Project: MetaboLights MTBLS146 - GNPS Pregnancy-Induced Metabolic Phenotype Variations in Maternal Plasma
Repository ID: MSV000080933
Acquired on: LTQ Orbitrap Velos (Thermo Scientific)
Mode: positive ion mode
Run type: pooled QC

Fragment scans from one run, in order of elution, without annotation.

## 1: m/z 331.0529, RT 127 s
[
287.1107   100
269.0742   29
225.0700   12
271.2492   6
198.0336   3
142.8925   3
295.1390   2
313.3696   2
211.1253   2
286.1001   2
273.1369   2
251.0789   2
235.0883   1
207.1300   1
227.0883   1
253.0082   1
285.2083   1
241.0728   1
312.3223   1
]

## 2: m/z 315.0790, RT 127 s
[
257.1338   100
182.0504   56
239.1317   15
256.1625   7
271.1679   7
137.1173   6
138.0560   5
253.1282   5
211.1098   4
154.0065   4
195.0626   3
136.0672   3
258.1421   3
225.0555   3
156.0290   2
207.0681   2
163.0658   2
255.1174   2
181.0641   2
168.0567   1
213.0758   1
183.1335   1
199.0506   1
]

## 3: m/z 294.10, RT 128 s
[
160.0835   100
161.0697   92
132.1194   17
133.1426   13
248.1267   13
247.1234   6
]

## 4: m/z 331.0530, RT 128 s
[
287.1323   100
269.1277   25
225.0748   10
271.0702   2
273.0586   2
243.2241   2
253.2825   2
251.1495   1
207.0865   1
142.9116   1
285.2276   1
]

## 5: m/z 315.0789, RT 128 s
[
257.1068   100
182.0152   55
239.0971   16
271.0949   7
256.0941   6
253.1190   6
137.0989   6
211.0411   6
138.0126   5
258.2200   4
154.0223   4
195.0796   4
156.0069   3
136.0000   3
181.0801   3
225.0826   3
183.0851   2
207.0776   2
168.0444   2
213.0490   2
163.0728   1
255.1261   1
297.1662   1
240.1738   1
]

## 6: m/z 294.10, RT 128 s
[
161.0828   100
160.0945   99
132.1191   18
248.1791   16
133.1228   13
247.1609   6
]

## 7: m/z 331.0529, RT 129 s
[
287.1647   100
269.1462   29
225.0986   13
273.2307   3
271.0172   3
313.2467   2
253.2713   2
243.1918   2
295.2162   1
227.1069   1
251.2038   1
207.0679   1
]

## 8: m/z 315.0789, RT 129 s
[
257.1085   100
182.0339   56
239.0914   18
271.1159   8
253.1262   7
137.1154   7
256.1289   7
211.0479   6
138.0703   6
153.9936   5
258.1788   4
195.1445   4
156.0219   3
225.0596   3
136.0274   3
181.0947   2
183.1097   2
255.1614   2
207.1345   2
163.0559   2
167.8638   1
213.1678   1
199.0076   1
124.1666   1
]

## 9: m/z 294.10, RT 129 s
[
160.0931   100
161.0779   72
132.1169   18
248.1666   11
133.1011   10
247.1688   8
]

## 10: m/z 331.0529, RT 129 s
[
287.1198   100
269.1145   27
225.1813   11
271.1799   4
198.1067   2
243.1855   2
273.1364   2
251.1907   2
285.1233   2
294.8878   1
255.1707   1
227.0527   1
313.3135   1
]

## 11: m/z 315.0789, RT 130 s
[
257.1272   100
182.0493   59
239.0905   18
256.1439   7
271.1490   7
137.1259   7
138.0499   6
211.0966   6
253.1252   5
195.0398   4
154.0422   4
258.1130   3
136.0152   3
225.0806   3
156.0729   3
181.1740   2
255.1810   2
213.0968   2
168.0594   2
183.1260   1
163.1539   1
207.1172   1
]

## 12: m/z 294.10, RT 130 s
[
160.1030   100
161.0697   89
132.1151   19
248.1544   14
133.0985   11
247.1887   6
]

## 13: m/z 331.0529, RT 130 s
[
287.1402   100
269.0892   32
225.0627   15
273.0917   3
271.1122   2
243.1819   2
198.0090   2
313.3075   2
251.1817   2
253.1773   1
]

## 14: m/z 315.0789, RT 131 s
[
257.1513   100
182.0890   57
239.0947   17
271.1959   9
137.1632   7
256.1927   7
138.0867   6
253.2252   6
211.1132   5
154.0385   5
136.0670   4
225.1161   4
258.1484   3
195.0980   3
156.0707   3
181.1264   2
183.0876   2
255.1664   2
207.1540   2
213.1615   2
163.1433   1
168.1838   1
199.1358   1
]

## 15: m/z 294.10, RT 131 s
[
160.0643   100
161.0305   68
132.0695   18
248.1197   12
133.0779   8
247.0967   7
]

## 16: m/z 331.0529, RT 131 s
[
287.1534   100
269.2084   27
225.1006   10
271.1043   4
273.1346   3
243.1396   2
251.1554   2
198.0842   1
]

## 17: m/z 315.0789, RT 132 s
[
257.1091   100
182.0148   56
239.0838   17
138.0590   7
256.0971   7
271.1482   6
211.0553   6
253.1274   6
137.1348   5
154.1078   4
195.0388   4
136.0713   4
258.2266   3
156.0177   3
225.0659   3
181.1015   2
163.0700   2
213.0799   2
182.9726   2
207.1439   2
255.1735   2
199.0739   1
]

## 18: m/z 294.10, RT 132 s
[
160.1047   100
161.0848   88
132.1032   19
248.1436   14
133.0975   11
247.1500   6
134.0415   1
]

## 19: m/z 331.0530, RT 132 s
[
287.1086   100
269.1197   27
225.0861   14
273.0991   3
251.1236   3
271.1395   2
313.2721   1
243.2464   1
253.1755   1
]

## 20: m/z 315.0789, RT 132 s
[
257.1372   100
182.0354   61
239.1287   17
256.1294   8
253.1478   7
138.0940   7
137.1438   7
271.1768   7
211.1117   6
154.0064   4
195.0160   4
136.0835   3
258.1582   3
156.0690   3
225.0739   3
255.1954   3
181.0857   2
183.1454   2
163.1381   2
213.0869   2
207.1157   2
168.0102   1
]

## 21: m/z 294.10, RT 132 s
[
160.0964   100
161.0628   66
132.1084   18
248.1299   11
133.0871   8
247.1500   7
]

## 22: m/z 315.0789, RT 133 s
[
257.1582   100
182.0465   58
239.0970   15
137.1494   8
253.1500   7
138.0976   7
256.1629   7
211.0930   7
271.1218   6
154.0274   4
258.1107   4
195.0713   4
136.0710   3
181.1266   3
225.1756   3
156.1314   3
255.1069   2
213.1907   2
163.0915   2
183.1789   2
207.1603   1
168.1278   1
]

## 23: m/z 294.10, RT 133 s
[
160.0860   100
161.0546   72
132.1022   18
248.1877   12
133.0883   9
247.1583   8
]

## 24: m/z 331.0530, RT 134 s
[
287.1155   100
269.0685   30
225.0528   12
273.2383   3
271.1994   2
313.2741   2
251.1867   1
207.0707   1
227.0717   1
]

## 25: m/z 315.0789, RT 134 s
[
257.1700   100
182.0555   54
239.1148   16
256.1750   7
137.1309   7
253.1134   6
271.1292   6
138.0867   6
211.0737   6
154.0387   5
225.1871   4
258.1425   4
195.1185   3
156.0817   3
181.1359   3
136.0829   3
255.0544   2
213.1017   2
163.0449   1
183.0673   1
168.0101   1
166.1304   1
207.0278   1
]

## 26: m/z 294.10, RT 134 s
[
160.1063   100
161.0710   89
132.1317   19
248.1785   14
133.1388   11
247.1694   6
]

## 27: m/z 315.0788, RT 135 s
[
257.1536   100
182.0568   55
239.1044   16
271.1657   8
137.1333   7
256.1531   6
253.1754   6
138.0663   5
211.1011   4
154.0186   4
258.1119   3
136.0753   3
195.0307   3
225.1544   3
156.0918   2
181.1069   2
207.0678   2
255.1343   2
183.1118   2
213.0646   2
163.1886   1
168.0996   1
]

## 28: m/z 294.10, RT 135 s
[
160.0711   100
161.0506   67
132.0918   17
248.1362   10
133.0842   8
247.1360   7
]

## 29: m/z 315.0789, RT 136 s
[
257.1584   100
182.0368   58
239.1293   16
271.1268   8
256.1396   7
253.1264   7
138.0703   6
258.1308   6
137.1396   6
211.0613   5
225.0824   4
154.0155   4
195.0414   3
136.0580   3
156.0632   3
183.1425   2
255.2552   2
207.0465   2
168.1357   2
163.1278   2
213.0768   2
124.0713   1
199.0929   1
]

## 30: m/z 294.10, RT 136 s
[
160.0427   100
161.0276   67
132.0582   18
133.0712   9
248.0909   9
247.0965   7
]
